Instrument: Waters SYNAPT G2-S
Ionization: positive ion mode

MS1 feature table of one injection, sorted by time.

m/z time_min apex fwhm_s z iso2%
365.104 14.03 1.8e3 8 - -
354.192 14.03 1.5e3 4 - -
245.879 14.03 1.4e3 4 - -
145.954 14.03 1.3e3 6 - -
131.974 14.03 1.2e3 9 - -
381.079 14.03 9.4e2 4 - -
437.313 14.03 7.1e2 9 - -
140.976 14.05 2.6e3 6 - -
479.187 14.05 2.5e3 6 - -
173.973 14.05 2.5e3 5 - -
252.858 14.05 2.4e3 5 - -
125.962 14.05 2.3e3 4 - -
104.954 14.05 2.3e3 5 - -
109.515 14.05 2.0e3 9 - -
114.956 14.05 1.8e3 8 - -
121.957 14.05 1.8e3 4 - -
209.013 14.05 1.6e3 5 - -
128.019 14.05 1.6e3 4 - -
150.957 14.05 1.4e3 5 - -
111.020 14.05 1.4e3 5 - -
158.986 14.05 1.4e3 4 - -
223.988 14.05 1.2e3 9 - -
465.170 14.05 1.2e3 9 - -
291.889 14.05 1.2e3 4 - -
184.985 14.05 1.2e3 5 - -
205.997 14.05 1.1e3 5 - -
481.184 14.05 1.1e3 7 - -
199.997 14.05 1.1e3 5 - -
215.889 14.05 9.3e2 4 - -
224.863 14.05 7.7e2 4 - -
254.855 14.05 7.5e2 4 - -
248.863 14.05 7.3e2 4 - -
110.008 14.07 1.2e3 4 - -
100.024 14.07 9.7e2 4 - -
230.891 14.08 2.3e3 6 - -
218.910 14.08 2.3e3 6 - -
422.340 14.08 2.3e3 5 2 -
435.348 14.08 1.7e3 5 - -
461.364 14.08 1.6e3 5 - -
153.993 14.08 1.6e3 6 - -
250.900 14.08 1.5e3 5 - -
162.993 14.08 1.3e3 5 - -
130.977 14.08 1.1e3 7 - -
143.996 14.10 2.6e3 6 - -
461.213 14.10 1.4e3 8 - -
225.911 14.10 1.4e3 8 - -
447.198 14.10 1.3e3 11 - -
156.890 14.10 1.2e3 10 - -
410.165 14.10 1.2e3 8 - -
475.325 14.10 1.0e3 49 - -
406.172 14.13 1.4e3 15 - -
197.916 14.13 1.3e3 7 - -
812.533 14.13 1.1e3 5 - -
425.748 14.13 1.0e3 5 - -
238.883 14.14 1.8e3 5 - -
627.533 14.14 1.8e3 10 - -
240.885 14.14 1.5e3 15 - -
313.905 14.14 1.1e3 10 - -
448.157 14.14 1.1e3 8 - -
132.955 14.16 1.8e3 5 - -
995.442 14.16 1.4e3 12 - -
985.759 14.16 1.3e3 4 - -
1050.801 14.16 1.3e3 14 - -
1112.258 14.16 1.2e3 16 - -
155.974 14.16 1.2e3 30 - -
1049.520 14.16 1.1e3 5 - -
138.971 14.16 9.8e2 16 - -
1112.456 14.16 9.0e2 10 - -
1181.719 14.18 1.6e3 11 - -
1112.388 14.18 1.4e3 9 - -
192.940 14.18 1.4e3 17 - -
1181.783 14.18 1.3e3 12 - -
1168.082 14.18 1.2e3 17 - -
1168.638 14.18 1.1e3 10 1 -
1181.964 14.18 1.1e3 12 - -
178.990 14.18 1.1e3 13 - -
984.068 14.18 9.0e2 10 - -
1100.545 14.20 2.0e3 11 - -
1112.201 14.20 1.8e3 11 - -
1099.542 14.20 1.6e3 10 - -
1181.836 14.20 1.6e3 8 - -
1181.651 14.20 1.4e3 13 - -
934.767 14.20 1.2e3 14 1 -
995.398 14.20 1.1e3 15 - -
983.758 14.20 1.1e3 7 1 -
1112.132 14.20 1.1e3 9 - -
1112.492 14.20 1.1e3 8 - -
1112.091 14.20 9.7e2 6 3 -
983.963 14.20 9.3e2 10 - -
983.692 14.20 9.1e2 10 3 -
1168.387 14.20 8.9e2 8 2 -
1168.012 14.20 8.8e2 5 2 -
1112.619 14.20 8.8e2 12 - -
1168.457 14.20 8.5e2 10 - -
1100.900 14.20 8.3e2 11 - -
122.019 14.21 2.6e3 34 - -
1099.723 14.21 1.6e3 14 - -
1099.487 14.21 1.5e3 10 1 -
1099.772 14.21 1.4e3 11 1 -
1181.592 14.21 1.4e3 14 - -
1038.457 14.21 1.2e3 11 - -
1169.009 14.21 1.2e3 7 3 -
1099.315 14.21 1.1e3 17 - -
1039.397 14.21 1.0e3 10 - -
984.540 14.21 1.0e3 12 - -
935.713 14.21 1.0e3 16 - -
984.694 14.21 9.7e2 9 - -
1112.422 14.21 8.8e2 12 - -
181.986 14.21 8.3e2 27 - -
104.009 14.23 2.2e3 20 - -
140.951 14.23 1.9e3 14 - -
1039.685 14.23 1.8e3 11 - -
1039.409 14.23 1.7e3 8 - -
1050.634 14.23 1.4e3 16 - -
1100.844 14.23 1.3e3 18 1 -
1181.901 14.23 1.3e3 18 - -
1099.664 14.23 1.2e3 12 1 -
1111.369 14.23 1.2e3 10 - -
1100.121 14.23 1.2e3 11 - -
985.067 14.23 1.1e3 11 - -
1169.074 14.23 1.0e3 6 2 -
1111.202 14.23 9.9e2 9 - -
1182.027 14.23 9.9e2 13 - -
1111.260 14.23 9.7e2 14 - -
1180.525 14.23 9.7e2 7 1 -
1099.912 14.23 9.2e2 12 3 -
1100.195 14.23 8.9e2 11 - -
1170.142 14.23 8.0e2 10 - -
158.003 14.25 2.6e3 22 - -
1100.431 14.25 1.9e3 15 1 -
1100.311 14.25 1.9e3 8 1 -
1169.454 14.25 1.6e3 9 - -
1112.318 14.25 1.6e3 12 - -
1100.376 14.25 1.5e3 16 1 -
935.612 14.25 1.4e3 13 - -
984.275 14.25 1.4e3 13 - -
1112.560 14.25 1.4e3 11 - -
1050.411 14.25 1.4e3 10 - -
1169.470 14.25 1.4e3 11 - -
1050.578 14.25 1.3e3 9 - -
984.800 14.25 1.3e3 9 - -
1050.526 14.25 1.3e3 17 - -
1038.843 14.25 1.2e3 10 2 -
1112.147 14.25 1.2e3 10 - -
1038.919 14.25 1.2e3 10 3 -
1169.202 14.25 1.2e3 13 1 -
935.412 14.25 1.1e3 10 - -
984.342 14.25 1.1e3 16 - -
1167.953 14.25 1.1e3 12 1 -
983.810 14.25 1.1e3 10 - -
984.652 14.25 1.0e3 9 - -
984.490 14.25 9.9e2 8 - -
1038.795 14.25 9.8e2 12 2 -
106.992 14.25 9.4e2 18 - -
1039.515 14.27 1.9e3 12 - -
1038.521 14.27 1.6e3 12 2 -
1112.377 14.27 1.6e3 17 - -
984.907 14.27 1.6e3 13 - -
984.961 14.27 1.5e3 15 - -
1100.720 14.27 1.5e3 14 1 -
984.857 14.27 1.4e3 16 - -
1099.601 14.27 1.3e3 9 1 74
984.704 14.27 1.3e3 14 - -
1168.141 14.27 1.2e3 11 - -
1100.792 14.27 1.2e3 7 - -
983.856 14.27 1.2e3 14 - -
983.169 14.27 1.1e3 8 - -
1099.837 14.27 1.1e3 9 1 -
935.665 14.27 1.0e3 18 - -
1038.899 14.27 9.8e2 6 3 -
1038.025 14.27 9.7e2 12 3 -
995.499 14.27 8.6e2 8 - -
984.811 14.29 1.8e3 11 - -
984.219 14.29 1.6e3 8 - -
1039.458 14.29 1.6e3 18 - -
985.016 14.29 1.3e3 13 - -
1169.308 14.29 1.3e3 14 - -
1038.567 14.29 1.2e3 9 - -
1101.547 14.29 1.2e3 12 - -
1100.011 14.29 1.1e3 9 - -
1099.614 14.29 1.1e3 8 3 -
983.912 14.29 1.1e3 8 - -
1168.590 14.29 1.0e3 6 - -
1099.788 14.29 1.0e3 9 1 -
1098.839 14.29 8.9e2 6 - -
983.698 14.29 7.6e2 4 - -
1039.629 14.31 1.8e3 12 - -
984.172 14.31 1.5e3 13 - -
1169.261 14.31 1.2e3 16 - -
241.884 14.33 2.4e3 16 - -
213.889 14.33 1.3e3 26 - -
983.233 14.33 7.5e2 8 - -
243.884 14.34 5.5e2 9 - -
143.040 14.36 1.3e3 36 - -
170.096 14.36 5.0e2 17 - -
425.132 14.36 4.7e2 8 - -
130.951 14.36 4.6e2 25 - -
154.990 14.38 1.4e3 33 - -
215.125 14.38 7.5e2 20 - -
132.956 14.38 5.5e2 17 - -
453.160 14.38 5.2e2 10 - -
261.131 14.38 5.1e2 21 - -
465.171 14.38 3.8e2 8 - -
223.988 14.38 3.6e2 17 - -
249.157 14.39 2.2e3 36 - -
111.984 14.42 1.0e3 27 - -
101.950 14.42 9.7e2 9 - -
127.979 14.42 7.3e2 17 - -
158.097 14.42 5.7e2 30 - -
212.881 14.42 2.7e2 22 - -
160.949 14.42 2.7e2 6 - -
137.988 14.44 1.4e3 26 - -
142.977 14.44 8.9e2 8 - -
289.904 14.44 4.8e2 21 - -
141.935 14.44 2.5e2 19 - -
239.890 14.44 2.2e2 21 - -
248.858 14.46 4.5e2 11 - -
755.372 14.46 4.2e2 10 - -
341.901 14.46 3.8e2 7 - -
151.939 14.46 3.7e2 13 - -
320.874 14.46 3.6e2 9 - -
331.814 14.46 3.4e2 9 - -
263.861 14.46 3.3e2 13 - -
300.874 14.46 2.6e2 5 - -
755.120 14.46 2.4e2 7 - -
260.863 14.46 2.4e2 17 - -
129.995 14.46 2.3e2 29 - -
261.907 14.46 2.1e2 25 - -
227.175 14.47 1.9e3 36 - -
130.933 14.47 1.3e3 14 - -
149.941 14.47 1.0e3 12 - -
237.864 14.47 8.1e2 11 - -
265.859 14.47 7.5e2 13 - -
192.947 14.47 7.2e2 27 - -
185.885 14.47 3.4e2 9 - -
239.862 14.47 3.0e2 12 - -
250.855 14.47 2.5e2 7 - -
293.855 14.49 2.0e3 11 1 32
172.957 14.49 1.0e3 11 - -
148.933 14.49 8.2e2 11 - -
253.836 14.49 6.4e2 13 - -
150.112 14.49 6.1e2 21 - -
226.910 14.49 5.6e2 12 - -
174.954 14.49 4.9e2 9 - -
382.786 14.49 4.4e2 14 - -
153.982 14.49 4.3e2 22 - -
209.165 14.49 4.2e2 18 - -
250.160 14.49 4.1e2 23 - -
283.827 14.49 4.1e2 7 - -
129.934 14.49 4.0e2 6 - -
315.842 14.49 3.2e2 11 - -
398.760 14.49 2.9e2 13 - -
215.888 14.49 2.1e2 14 - -
325.826 14.49 2.0e2 11 - -
393.209 14.49 1.9e2 12 - -
238.936 14.49 1.9e2 23 - -
252.840 14.49 1.7e2 4 - -
291.862 14.51 5.7e2 11 - -
255.834 14.51 4.5e2 11 - -
230.142 14.51 2.9e2 15 - -
166.943 14.51 2.9e2 7 - -
148.944 14.51 2.8e2 5 - -
150.931 14.51 2.3e2 10 - -
400.757 14.51 2.3e2 6 - -
451.789 14.51 2.0e2 15 - -
262.857 14.52 1.4e3 24 - -
149.979 14.52 3.5e2 26 - -
190.873 14.52 3.0e2 22 - -
105.935 14.52 2.5e2 25 - -
271.894 14.52 2.3e2 27 - -
211.894 14.52 2.1e2 14 - -
402.804 14.52 1.9e2 16 - -
149.960 14.52 1.9e2 16 - -
262.880 14.52 1.7e2 16 - -
390.821 14.52 1.6e2 22 - -
234.862 14.54 7.1e2 33 - -
299.913 14.54 2.0e2 20 - -
335.864 14.54 2.0e2 14 - -
494.810 14.54 1.4e2 12 - -
303.884 14.57 1.7e3 33 1 -
171.993 14.57 1.4e3 28 - -
169.977 14.57 7.8e2 25 - -
453.785 14.57 7.3e2 27 - -
246.935 14.57 6.7e2 32 - -
263.869 14.57 3.9e2 33 - -
301.888 14.57 3.9e2 18 - -
270.886 14.57 3.2e2 24 - -
233.912 14.57 2.7e2 28 - -
123.965 14.57 1.6e2 21 - -
186.956 14.58 6.3e2 27 - -
145.930 14.58 4.8e2 24 - -
132.963 14.58 2.3e2 11 - -
379.785 14.58 2.3e2 13 - -
121.969 14.58 2.1e2 27 - -
253.877 14.58 1.9e2 9 - -
228.179 14.60 2.9e2 29 - -
407.790 14.60 2.5e2 13 - -
120.467 14.60 2.1e2 15 - -
251.950 14.60 2.1e2 11 - -
492.001 14.62 2.9e2 7 - -
464.007 14.62 2.0e2 11 - -
385.841 14.62 1.8e2 7 - -
296.918 14.62 1.7e2 9 - -
171.952 14.62 1.5e2 8 - -
346.891 14.64 2.8e2 22 - -
191.983 14.64 1.9e2 10 - -
216.864 14.64 1.8e2 8 - -
308.864 14.64 1.8e2 11 - -
170.988 14.64 1.8e2 7 - -
263.865 14.65 3.4e2 15 - -
382.798 14.65 1.7e2 13 - -
208.913 14.65 1.6e2 18 - -
430.245 14.65 1.3e2 10 - -
185.114 14.67 1.8e2 18 - -
201.967 14.69 1.8e2 9 - -
161.869 14.69 1.7e2 8 - -
263.886 14.69 1.4e2 6 - -
308.868 14.71 2.1e2 8 3 -
334.788 14.71 2.0e2 13 - -
330.819 14.71 1.5e2 11 - -
196.411 14.71 1.4e2 8 - -
190.945 14.73 2.9e2 12 - -
336.860 14.73 2.8e2 7 - -
140.995 14.73 2.2e2 12 - -
219.934 14.73 2.0e2 6 - -
155.154 14.73 1.7e2 19 - -
296.914 14.73 1.5e2 11 - -
269.880 14.75 1.3e2 9 - -
232.943 14.75 1.3e2 12 - -
217.901 14.75 1.2e2 11 - -
335.860 14.77 1.5e2 4 - -
319.048 14.77 1.3e2 8 - -
375.853 14.77 1.1e2 9 - -
211.893 14.78 1.8e2 9 - -
141.071 14.78 1.8e2 12 - -
173.930 14.80 1.4e2 9 - -
250.902 14.80 1.3e2 4 - -
119.049 14.80 1.2e2 8 - -
132.958 14.82 2.0e2 12 - -
215.903 14.82 1.7e2 11 - -
220.903 14.82 1.3e2 8 - -
156.983 14.82 1.2e2 13 - -
243.894 14.82 1.1e2 10 - -
205.930 14.83 1.5e2 14 - -
130.983 14.86 2.0e2 8 - -
132.962 14.88 1.8e2 5 - -
